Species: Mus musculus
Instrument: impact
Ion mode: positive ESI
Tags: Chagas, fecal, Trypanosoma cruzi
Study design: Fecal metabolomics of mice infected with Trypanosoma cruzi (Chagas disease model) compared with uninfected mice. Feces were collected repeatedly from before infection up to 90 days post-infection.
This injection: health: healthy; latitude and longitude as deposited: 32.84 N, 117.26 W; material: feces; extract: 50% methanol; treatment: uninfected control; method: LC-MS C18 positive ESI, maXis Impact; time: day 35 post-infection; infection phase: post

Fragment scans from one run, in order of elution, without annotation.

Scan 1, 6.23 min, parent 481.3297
{"m_z": [135.1218, 149.0999, 184.0768, 191.1059, 306.2809, 307.2853, 308.2883, 313.2151, 335.1906, 341.2065, 357.2812, 397.2724, 398.2788, 413.2393, 414.2437, 431.2439, 432.2533, 437.2670, 449.2566, 450.2625, 463.3247, 468.2735, 479.2835, 481.3293], "abundance": [2, 3, 9, 2, 71, 27, 3, 3, 1, 2, 2, 9, 3, 2, 2, 2, 3, 7, 2, 4, 2, 2, 2, 100]}

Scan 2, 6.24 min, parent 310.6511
{"m_z": [105.0754, 107.0902, 119.0882, 121.1060, 123.0469, 133.1047, 145.1058, 147.1206, 159.1226, 173.1363, 184.0103, 185.1370, 186.0269, 199.1525, 202.0196, 204.0352, 220.0321, 222.0470, 230.0146, 238.0411, 239.1825, 240.0561, 248.0260, 254.2048, 266.0367, 267.0386, 284.0456, 293.2135], "abundance": [8, 8, 13, 8, 13, 8, 10, 12, 13, 11, 11, 9, 24, 8, 26, 24, 32, 19, 27, 45, 10, 32, 76, 8, 100, 17, 16, 18]}

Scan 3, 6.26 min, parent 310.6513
{"m_z": [95.0910, 105.0745, 107.0903, 119.0904, 123.0482, 133.1059, 145.1044, 159.1199, 171.1214, 173.1385, 184.0129, 186.0256, 199.1530, 202.0225, 204.0372, 213.1684, 220.0307, 222.0462, 230.0139, 238.0417, 239.0430, 239.1818, 240.0580, 248.0264, 254.2067, 266.0369, 267.0388, 284.0477], "abundance": [7, 13, 8, 9, 11, 8, 11, 8, 8, 7, 9, 24, 9, 29, 12, 10, 33, 20, 23, 39, 6, 8, 20, 58, 9, 100, 11, 17]}

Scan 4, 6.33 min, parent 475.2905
{"m_z": [109.1049, 131.0758, 133.1046, 147.1189, 149.1008, 159.1225, 161.1347, 184.0767, 189.1316, 201.0999, 240.1016, 294.1158, 306.2815, 307.2843, 337.2066, 337.2752, 413.2385, 431.2485, 432.2468, 439.2806, 439.7840, 449.2582, 450.2636, 467.2682, 468.2690, 473.3232, 473.3571, 475.2924], "abundance": [7, 6, 7, 7, 27, 9, 9, 15, 10, 10, 10, 8, 100, 10, 16, 9, 17, 22, 9, 16, 13, 50, 11, 22, 8, 10, 9, 69]}

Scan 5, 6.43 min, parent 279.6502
{"m_z": [67.0598, 81.0748, 86.1016, 95.0910, 104.1116, 112.9953, 118.9248, 125.0039, 131.0058, 136.9355, 139.0350, 149.0163, 154.9461, 162.9509, 163.0204, 172.9558, 180.9606, 181.0290, 184.0772, 185.0812, 190.9660, 198.9717, 210.9714, 216.9820, 225.1336, 228.9809, 240.1028, 258.0421], "abundance": [6, 5, 16, 9, 53, 23, 10, 24, 23, 30, 9, 15, 19, 16, 8, 12, 26, 5, 100, 5, 6, 27, 9, 25, 6, 14, 7, 5]}

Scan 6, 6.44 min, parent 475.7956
{"m_z": [104.1114, 125.0055, 135.1205, 149.1003, 158.0429, 167.0481, 184.0770, 189.1285, 240.1026, 271.1443, 280.1522, 289.1557, 306.2826, 307.2861, 337.2069, 337.2761, 338.2137, 395.2336, 413.2369, 414.2387, 431.2477, 432.2503, 438.3034, 449.2572, 450.2617, 467.2704, 473.1989, 475.7919], "abundance": [37, 14, 12, 18, 12, 12, 76, 13, 34, 13, 73, 17, 66, 11, 39, 26, 11, 14, 38, 11, 76, 24, 16, 100, 23, 25, 18, 10]}

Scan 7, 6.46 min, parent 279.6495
{"m_z": [81.0740, 86.1007, 95.0902, 104.1114, 109.1063, 112.9946, 118.9256, 125.0036, 131.0045, 136.9350, 139.0351, 149.0178, 154.9460, 158.0419, 162.9515, 166.0683, 172.9554, 180.9605, 184.0773, 185.0804, 190.9662, 192.9610, 198.9713, 210.9715, 216.9802, 225.1351, 228.9821, 240.1002], "abundance": [5, 20, 16, 47, 8, 18, 13, 30, 19, 31, 12, 12, 21, 8, 17, 6, 20, 20, 100, 8, 8, 6, 23, 14, 12, 11, 15, 8]}

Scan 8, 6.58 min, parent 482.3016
{"m_z": [104.1124, 119.0884, 147.1227, 149.1003, 151.0785, 173.1361, 184.0785, 187.0445, 189.1319, 202.1073, 230.1194, 307.2887, 308.2978, 309.3023, 310.3040, 315.2338, 369.2002, 397.2729, 411.3268, 446.2886, 446.7962, 447.2842, 480.2792, 480.3514, 482.2999], "abundance": [2, 3, 2, 5, 2, 2, 4, 2, 2, 2, 2, 4, 100, 19, 3, 4, 4, 5, 3, 13, 5, 2, 3, 2, 53]}

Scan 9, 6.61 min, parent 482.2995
{"m_z": [123.0455, 131.0746, 149.0974, 184.0774, 189.1293, 201.0942, 230.1223, 307.2855, 308.2971, 309.2998, 313.2095, 315.2356, 333.2398, 397.2638, 399.2590, 407.2097, 411.3238, 425.2256, 446.2859, 446.7716, 479.2731, 480.2857, 482.2978], "abundance": [2, 5, 2, 6, 3, 3, 2, 5, 100, 18, 2, 2, 4, 3, 2, 4, 3, 2, 9, 3, 3, 3, 65]}

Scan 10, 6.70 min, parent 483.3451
{"m_z": [105.0763, 107.0902, 109.1065, 161.1376, 184.0753, 185.1328, 187.1533, 203.1867, 308.2980, 309.3009, 464.2822, 481.3282, 483.3452], "abundance": [1, 1, 1, 1, 1, 1, 1, 1, 7, 2, 1, 12, 100]}

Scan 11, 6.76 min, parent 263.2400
{"m_z": [67.0600, 79.0607, 81.0763, 91.0600, 93.0750, 95.0908, 97.0703, 105.0744, 107.0896, 108.0883, 109.1068, 119.0895, 121.1056, 122.1084, 123.0835, 123.1216, 133.1055, 135.1211, 137.0989, 147.1205, 149.1357, 161.1357, 163.1517, 175.1541, 177.1651, 189.1651, 245.2286, 263.2377], "abundance": [10, 9, 55, 24, 31, 100, 6, 21, 29, 6, 37, 10, 41, 7, 6, 18, 38, 29, 8, 16, 24, 18, 11, 7, 8, 5, 22, 22]}

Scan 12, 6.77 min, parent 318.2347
{"m_z": [69.0763, 81.0735, 83.0918, 93.0761, 95.0910, 97.9717, 105.0725, 107.0898, 109.1064, 119.0921, 121.1057, 123.1207, 128.9894, 133.1052, 133.9968, 135.1220, 137.1359, 146.9995, 147.1205, 161.0157, 161.1384, 169.0563, 175.1510, 235.0870, 257.1053, 259.1234, 271.1230], "abundance": [44, 34, 38, 37, 78, 37, 64, 61, 54, 35, 61, 29, 26, 100, 26, 79, 25, 47, 30, 28, 26, 27, 29, 29, 29, 48, 40]}

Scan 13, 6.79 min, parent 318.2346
{"m_z": [79.0628, 95.0909, 97.1063, 97.9706, 105.0734, 107.0913, 110.9826, 119.0906, 128.9908, 133.1098, 139.1144, 151.1171, 161.1369, 165.1358, 179.1483, 217.0795, 222.0855, 259.1251], "abundance": [24, 100, 52, 22, 28, 59, 32, 27, 60, 37, 24, 24, 38, 28, 27, 23, 31, 24]}

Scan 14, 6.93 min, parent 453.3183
{"m_z": [95.0902, 97.1045, 115.0420, 121.1072, 131.0796, 135.1203, 137.0630, 148.1232, 159.1228, 161.1373, 165.0950, 179.1816, 282.2802, 317.2462, 337.2053, 351.1875, 355.2227, 361.2759, 369.1979, 451.2887, 453.3141], "abundance": [4, 3, 10, 5, 2, 6, 6, 2, 3, 5, 5, 2, 3, 4, 7, 4, 8, 6, 3, 3, 100]}

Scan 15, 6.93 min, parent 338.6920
{"m_z": [97.9743, 105.0749, 123.0475, 261.1083, 319.1984, 320.2000], "abundance": [14, 14, 24, 15, 100, 20]}

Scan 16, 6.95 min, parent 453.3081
{"m_z": [115.0411, 121.1059, 133.1094, 135.1219, 138.0242, 145.1061, 159.1191, 173.1374, 177.0976, 317.2478, 337.2051, 351.1851, 355.2144, 361.2737, 369.1952, 447.2561, 450.3578, 453.3116], "abundance": [17, 5, 5, 4, 4, 5, 6, 4, 7, 6, 10, 9, 9, 4, 5, 5, 7, 100]}

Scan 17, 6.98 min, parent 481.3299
{"m_z": [86.1003, 95.0898, 104.1115, 109.1055, 125.0037, 135.1193, 149.0997, 165.0947, 181.0306, 184.0776, 187.0403, 189.1689, 203.1503, 217.1273, 224.0944, 231.1423, 240.1037, 308.2982, 317.2480, 318.2478, 337.2079, 338.2112, 355.2184, 356.2221, 359.1657, 479.2755, 479.3135, 481.3298], "abundance": [4, 3, 9, 4, 5, 3, 7, 12, 5, 12, 6, 2, 3, 2, 3, 3, 3, 14, 23, 2, 22, 5, 19, 3, 2, 4, 4, 100]}

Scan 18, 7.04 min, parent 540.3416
{"m_z": [103.0788, 109.1078, 117.0959, 121.1053, 131.0750, 133.0889, 201.0981, 215.1789, 242.2813, 365.3426, 504.3284, 504.7664, 504.8313, 505.3344, 511.3330, 515.3112, 538.4432, 540.3401], "abundance": [2, 1, 3, 1, 6, 2, 2, 1, 2, 1, 22, 2, 13, 4, 1, 1, 2, 100]}

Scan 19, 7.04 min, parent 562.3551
{"m_z": [95.0885, 109.1067, 117.0950, 123.1209, 131.0742, 135.1209, 137.1369, 159.0297, 175.1493, 201.0992, 230.1187, 235.2094, 241.1963, 255.2153, 257.2296, 259.1416, 259.2108, 367.3372, 368.3418, 369.3541, 385.3467, 386.3477, 526.3415, 526.8446, 527.3453, 527.8445, 559.3604, 562.3527], "abundance": [1, 2, 1, 2, 5, 3, 2, 2, 2, 3, 2, 2, 2, 4, 2, 2, 2, 8, 2, 2, 9, 3, 20, 14, 5, 2, 2, 100]}

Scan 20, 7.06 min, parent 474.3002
{"m_z": [93.0746, 109.1042, 119.0888, 121.1057, 139.0265, 145.1049, 152.0365, 153.1318, 165.0945, 181.0848, 201.1006, 205.1274, 215.1265, 223.1310, 230.1189, 438.2898, 438.7895, 439.2975, 471.3218, 474.3002], "abundance": [2, 3, 2, 3, 3, 3, 4, 3, 8, 5, 3, 2, 3, 3, 4, 36, 27, 6, 3, 100]}

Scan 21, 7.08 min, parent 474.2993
{"m_z": [109.1050, 121.1078, 123.1209, 131.0737, 143.1106, 147.1212, 149.1013, 160.0618, 165.0938, 172.0824, 175.1443, 187.1143, 194.1132, 201.0074, 201.1011, 203.1137, 230.1213, 259.1415, 331.2068, 341.1147, 438.2907, 438.7904, 439.2938, 445.2918, 474.2997], "abundance": [3, 2, 2, 3, 2, 3, 2, 3, 6, 2, 2, 2, 2, 4, 6, 3, 3, 2, 2, 2, 32, 21, 7, 2, 100]}

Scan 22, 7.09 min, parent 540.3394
{"m_z": [109.1070, 117.0960, 131.0752, 175.1382, 203.0786, 361.1893, 419.2243, 497.3658, 504.3265, 504.8261, 505.3342, 511.3372, 511.8276, 535.3036, 537.3380, 540.3384], "abundance": [2, 2, 4, 2, 3, 2, 1, 2, 6, 4, 1, 3, 1, 1, 1, 100]}

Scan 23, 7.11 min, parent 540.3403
{"m_z": [87.0507, 103.0453, 117.0941, 361.1831, 371.2423, 477.2608, 497.3646, 504.3205, 504.8277, 505.3276, 511.3376, 511.8216, 538.3110, 540.3394], "abundance": [2, 1, 1, 2, 2, 1, 2, 3, 3, 3, 2, 2, 1, 100]}

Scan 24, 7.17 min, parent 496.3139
{"m_z": [86.1032, 98.9867, 116.0756, 155.0162, 175.1521, 184.0758, 331.1759, 389.2229, 413.3054, 425.1904, 429.2838, 447.2592, 460.3033, 467.3098, 467.8037, 493.3275, 494.3446, 496.3145], "abundance": [2, 2, 4, 5, 2, 2, 2, 2, 2, 2, 2, 2, 3, 6, 3, 2, 2, 100]}

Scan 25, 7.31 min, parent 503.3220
{"m_z": [109.1086, 131.0746, 153.0725, 181.0838, 192.0462, 194.1115, 230.1226, 261.1567, 288.1586, 389.2477, 451.2675, 461.2741, 467.3107, 467.8109, 468.3165, 500.3799, 501.3122, 501.3533, 503.3222], "abundance": [2, 6, 2, 3, 2, 3, 3, 2, 2, 3, 2, 2, 51, 31, 10, 4, 2, 7, 100]}

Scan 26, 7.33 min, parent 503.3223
{"m_z": [103.0793, 117.0970, 122.0311, 131.0742, 175.1359, 181.0838, 197.1343, 201.1011, 230.1235, 236.0782, 252.1502, 389.2479, 403.2262, 429.2837, 447.2897, 461.2640, 467.2080, 467.3121, 467.8133, 468.3163, 468.8206, 500.3796, 501.3134, 501.3481, 501.3914, 503.3217], "abundance": [1, 2, 2, 4, 2, 2, 1, 3, 2, 1, 2, 2, 1, 2, 2, 3, 2, 42, 22, 6, 3, 3, 3, 4, 2, 100]}

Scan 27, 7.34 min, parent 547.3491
{"m_z": [103.0438, 104.1106, 115.0811, 117.0962, 131.0770, 146.9818, 184.0781, 236.0751, 245.1283, 255.1577, 294.1223, 317.1552, 341.3039, 375.2001, 376.2053, 429.2782, 433.2487, 487.2773, 491.2825, 505.3228, 511.3362, 511.8355, 512.3262, 518.3438, 518.8459, 523.3256, 545.3490, 547.3485], "abundance": [3, 1, 1, 4, 1, 1, 4, 2, 1, 1, 1, 2, 1, 1, 1, 1, 2, 3, 1, 3, 4, 2, 1, 3, 2, 1, 1, 100]}

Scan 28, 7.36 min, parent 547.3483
{"m_z": [103.0446, 104.1118, 117.0957, 131.0751, 161.0829, 175.1343, 184.0768, 236.0786, 313.2028, 317.1604, 375.1964, 376.2003, 433.2430, 487.2821, 491.2868, 492.2847, 505.3241, 511.3353, 511.8448, 512.3360, 518.3479, 518.8427, 519.3437, 523.3310, 524.3367, 545.3439, 547.3476], "abundance": [2, 4, 1, 2, 1, 1, 5, 3, 1, 2, 3, 1, 3, 2, 1, 1, 1, 4, 2, 1, 2, 1, 1, 1, 1, 1, 100]}

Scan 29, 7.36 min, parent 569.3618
{"m_z": [103.0820, 117.0937, 142.9427, 175.1433, 233.1721, 255.1604, 313.2002, 361.1884, 487.3246, 533.3463, 533.8493, 534.3538, 535.3052, 540.3492, 540.8624, 541.3671, 569.3610], "abundance": [1, 3, 2, 1, 1, 2, 1, 1, 1, 5, 2, 1, 1, 3, 2, 1, 100]}

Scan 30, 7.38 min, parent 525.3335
{"m_z": [81.0366, 86.1021, 87.0502, 104.1114, 125.0044, 142.9428, 184.0766, 185.0810, 339.2341, 341.3094, 353.3116, 389.2162, 455.3410, 489.3241, 489.8265, 496.3389, 496.8327, 497.3427, 506.3538, 523.3333, 525.3340], "abundance": [2, 5, 4, 15, 5, 3, 59, 3, 2, 8, 2, 4, 2, 2, 4, 3, 3, 2, 3, 2, 100]}

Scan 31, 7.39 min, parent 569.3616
{"m_z": [131.0765, 133.0906, 142.9430, 233.1748, 533.3141, 533.3497, 533.8401, 540.3581, 569.3599], "abundance": [2, 2, 7, 3, 3, 4, 4, 3, 100]}

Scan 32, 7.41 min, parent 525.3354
{"m_z": [86.1001, 104.1111, 117.0939, 125.0032, 142.9421, 165.0954, 184.0770, 185.0767, 252.1382, 331.1727, 341.3078, 342.3115, 353.3032, 389.2164, 389.2502, 429.2485, 447.2623, 489.3220, 489.8246, 490.3407, 496.3275, 496.7913, 496.8319, 497.3368, 497.8275, 505.2964, 506.3534, 525.3345], "abundance": [1, 9, 3, 3, 1, 1, 38, 2, 1, 2, 4, 2, 2, 3, 2, 1, 2, 2, 2, 2, 3, 2, 3, 1, 1, 2, 2, 100]}

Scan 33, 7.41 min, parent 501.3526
{"m_z": [131.0735, 466.2968, 467.3119, 467.8092, 468.3088, 498.3654, 499.3689, 501.3547], "abundance": [4, 3, 24, 12, 5, 5, 14, 100]}

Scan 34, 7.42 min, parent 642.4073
{"m_z": [131.0739, 165.0948, 166.0989, 179.1123, 190.9587, 199.0243, 205.1276, 219.0526, 241.0350, 259.0426, 279.2374, 339.2223, 341.1266, 343.2268, 346.2735, 357.2304, 375.2422, 429.3764, 465.3730, 469.3670, 470.3690, 606.3971, 606.8976, 607.4001, 607.4553, 607.9037, 627.3882, 642.4068], "abundance": [20, 51, 3, 3, 2, 7, 2, 3, 11, 3, 3, 4, 3, 3, 4, 5, 3, 3, 2, 85, 16, 22, 14, 5, 2, 5, 4, 100]}

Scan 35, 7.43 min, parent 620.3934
{"m_z": [99.0863, 103.0805, 117.0948, 131.0751, 149.1370, 165.0938, 187.1515, 189.1152, 194.1104, 297.2429, 353.1997, 354.2094, 584.3842, 584.8844, 585.3878, 585.8900, 617.3954, 618.4109, 620.3945], "abundance": [2, 3, 2, 14, 2, 3, 2, 3, 2, 2, 2, 2, 19, 17, 7, 2, 3, 2, 100]}

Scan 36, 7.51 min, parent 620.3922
{"m_z": [87.0491, 99.0851, 117.0944, 131.0737, 165.0957, 175.1333, 291.2208, 313.2005, 347.1748, 353.1996, 371.2101, 405.2127, 429.2821, 463.2477, 521.2969, 584.3820, 584.8876, 591.3930, 592.3926, 617.3891, 617.4354, 618.4056, 620.3948], "abundance": [2, 1, 3, 2, 2, 2, 1, 2, 1, 3, 2, 1, 1, 2, 1, 5, 3, 3, 1, 1, 2, 1, 100]}

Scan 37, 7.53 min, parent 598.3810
{"m_z": [87.0484, 103.0478, 115.0796, 117.0954, 131.0747, 133.0899, 157.1272, 175.1367, 233.1789, 279.2370, 303.1403, 313.1993, 331.2096, 361.1893, 389.2549, 419.2252, 447.2899, 477.2640, 535.3177, 562.3731, 562.8680, 563.3753, 569.3769, 569.8796, 570.3793, 593.3436, 595.2924, 598.3823], "abundance": [1, 1, 1, 1, 1, 1, 1, 1, 1, 1, 1, 1, 1, 1, 1, 1, 1, 1, 1, 2, 1, 1, 1, 1, 1, 1, 1, 100]}

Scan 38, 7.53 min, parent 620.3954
{"m_z": [87.0503, 103.0433, 117.0950, 131.0740, 157.1104, 165.0973, 166.0969, 175.1372, 231.1126, 233.1798, 313.2002, 347.1658, 353.2043, 371.2132, 405.2096, 447.2945, 463.2469, 521.2975, 579.3311, 580.3399, 584.3889, 584.8992, 585.3797, 591.3972, 591.8936, 617.4308, 618.4074, 620.3950], "abundance": [2, 2, 3, 1, 2, 6, 1, 4, 1, 1, 1, 2, 1, 2, 1, 1, 1, 1, 1, 1, 1, 1, 1, 1, 3, 1, 1, 100]}

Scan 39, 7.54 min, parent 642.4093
{"m_z": [117.0940, 131.0757, 135.1229, 141.0243, 157.1070, 165.0960, 175.1374, 199.0247, 217.0365, 233.1753, 241.0396, 389.2549, 465.3792, 466.3767, 467.3815, 469.3662, 470.3704, 539.2709, 606.3657, 606.3967, 606.9003, 607.4001, 613.9055, 617.3655, 639.4196, 640.3525, 640.3998, 642.4084], "abundance": [2, 2, 1, 1, 2, 8, 5, 1, 2, 2, 2, 2, 5, 2, 2, 12, 4, 1, 2, 2, 3, 1, 2, 2, 1, 1, 1, 100]}

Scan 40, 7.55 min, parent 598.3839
{"m_z": [103.0435, 117.0954, 147.0693, 157.1030, 157.1249, 175.1363, 233.1786, 279.2356, 303.1415, 313.2025, 361.1809, 371.2438, 389.2538, 419.2230, 477.2671, 505.3437, 535.3068, 545.3615, 562.3735, 562.8650, 563.3799, 569.3791, 569.8826, 570.3903, 593.3455, 595.4548, 596.3304, 598.3836], "abundance": [1, 3, 1, 1, 1, 2, 1, 1, 1, 1, 2, 1, 1, 2, 1, 1, 1, 1, 2, 1, 1, 1, 1, 1, 1, 1, 1, 100]}

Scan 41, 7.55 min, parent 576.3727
{"m_z": [87.0483, 99.0843, 103.0444, 115.0790, 117.0959, 131.0754, 157.1272, 175.1361, 276.0723, 313.2035, 317.1599, 331.2156, 375.2035, 389.2581, 433.2398, 487.3252, 491.2872, 505.3229, 540.3506, 540.8616, 541.3683, 547.3667, 547.8698, 548.3705, 549.3226, 550.3356, 574.3798, 576.3703], "abundance": [1, 1, 1, 1, 2, 1, 1, 2, 1, 1, 1, 1, 2, 1, 1, 1, 1, 1, 2, 2, 1, 2, 1, 1, 1, 1, 1, 100]}

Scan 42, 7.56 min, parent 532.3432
{"m_z": [103.0789, 131.0755, 181.0867, 201.1028, 255.1533, 327.1779, 389.2490, 461.2686, 496.3325, 496.8311, 497.3324, 497.8401, 498.3393, 530.3660, 532.3438], "abundance": [1, 4, 2, 2, 1, 1, 2, 1, 42, 22, 11, 2, 2, 1, 100]}

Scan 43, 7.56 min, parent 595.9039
{"m_z": [87.0489, 99.0847, 103.0444, 115.0797, 117.0928, 131.0768, 142.9422, 147.0719, 175.1383, 233.1778, 303.1493, 313.2020, 361.1816, 389.2514, 419.2238, 447.2979, 477.2708, 535.3122, 536.3160, 562.3739, 563.3780, 569.3817, 569.8849, 592.3892, 593.3593, 594.2842], "abundance": [29, 54, 85, 50, 98, 42, 40, 32, 71, 80, 31, 35, 75, 34, 100, 32, 50, 55, 29, 80, 46, 76, 63, 50, 68, 70]}

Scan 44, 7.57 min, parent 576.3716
{"m_z": [101.1031, 103.0436, 117.0957, 131.0743, 133.0680, 175.1396, 186.1273, 233.1797, 255.1586, 276.0710, 313.1995, 317.1580, 331.2118, 371.2388, 375.2054, 389.2609, 433.2460, 491.2844, 505.3342, 540.3649, 540.8403, 547.3657, 547.8041, 547.8715, 548.3749, 549.3271, 573.3760, 576.3705], "abundance": [1, 1, 3, 1, 1, 2, 1, 1, 1, 1, 1, 1, 1, 1, 2, 1, 2, 1, 1, 1, 1, 2, 1, 2, 1, 2, 1, 100]}

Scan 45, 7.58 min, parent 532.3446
{"m_z": [103.0809, 131.0748, 175.1349, 230.1234, 313.2025, 327.1858, 496.3331, 496.8345, 497.3367, 505.3373, 530.3661, 532.3430], "abundance": [2, 10, 2, 2, 3, 2, 44, 30, 8, 2, 2, 100]}

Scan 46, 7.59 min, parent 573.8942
{"m_z": [99.0871, 103.0439, 117.0966, 121.1057, 131.0745, 133.0880, 149.1030, 157.1091, 175.1384, 186.1248, 233.1819, 276.0683, 313.1959, 375.2059, 389.2466, 431.2178, 433.2451, 447.2925, 491.2855, 492.2841, 503.3270, 540.3571, 540.8562, 547.3693, 547.8766, 549.3271, 570.8810, 572.3321], "abundance": [37, 100, 76, 33, 45, 33, 40, 41, 94, 43, 40, 67, 59, 90, 33, 35, 75, 35, 60, 46, 32, 71, 33, 78, 42, 51, 35, 50]}

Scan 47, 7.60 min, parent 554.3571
{"m_z": [87.0478, 117.0937, 131.0738, 175.1332, 331.1725, 447.2701, 518.3475, 518.8439, 525.3513, 525.8522, 551.3403, 554.3564], "abundance": [1, 2, 2, 2, 2, 1, 3, 1, 3, 2, 2, 100]}

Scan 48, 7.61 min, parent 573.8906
{"m_z": [89.0653, 103.0413, 117.0968, 133.0907, 175.1402, 177.1171, 317.1593, 375.2011, 491.2875, 540.3590, 547.3679, 547.8735, 548.3729, 549.3216, 570.3777, 570.8770], "abundance": [44, 62, 35, 100, 47, 38, 27, 71, 39, 72, 48, 44, 29, 44, 30, 32]}

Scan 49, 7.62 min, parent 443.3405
{"m_z": [93.0745, 95.0905, 107.0909, 109.1049, 119.0900, 121.1059, 123.1222, 133.1040, 135.1201, 145.1064, 149.1354, 159.1211, 161.1374, 163.1516, 165.0956, 173.1352, 175.1507, 177.1671, 189.1370, 189.1698, 191.1798, 201.1712, 203.1820, 215.1821, 217.1965, 229.1940, 257.2290, 443.3366], "abundance": [4, 18, 8, 7, 7, 11, 7, 6, 5, 4, 5, 4, 6, 9, 7, 7, 12, 5, 4, 4, 5, 8, 9, 6, 5, 10, 5, 100]}

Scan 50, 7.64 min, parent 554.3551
{"m_z": [117.0603, 117.0962, 175.1371, 233.1793, 389.2169, 447.2615, 487.3186, 505.3018, 518.3448, 519.3497, 525.3593, 525.8519, 526.3546, 554.3551], "abundance": [2, 2, 2, 1, 2, 2, 1, 2, 3, 1, 5, 3, 1, 100]}

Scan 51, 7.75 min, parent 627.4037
{"m_z": [99.0846, 103.0441, 115.0813, 117.0953, 131.0763, 157.1258, 175.1382, 233.1751, 255.1562, 291.2210, 303.1444, 313.2002, 317.1844, 331.2115, 335.1933, 361.1849, 389.2566, 419.2272, 477.2694, 535.3112, 591.3947, 591.8824, 592.4041, 593.3499, 594.3445, 598.4027, 598.9028, 627.4026], "abundance": [1, 1, 1, 3, 1, 1, 3, 1, 1, 1, 1, 1, 1, 1, 2, 2, 1, 2, 2, 2, 1, 1, 1, 2, 1, 2, 1, 100]}
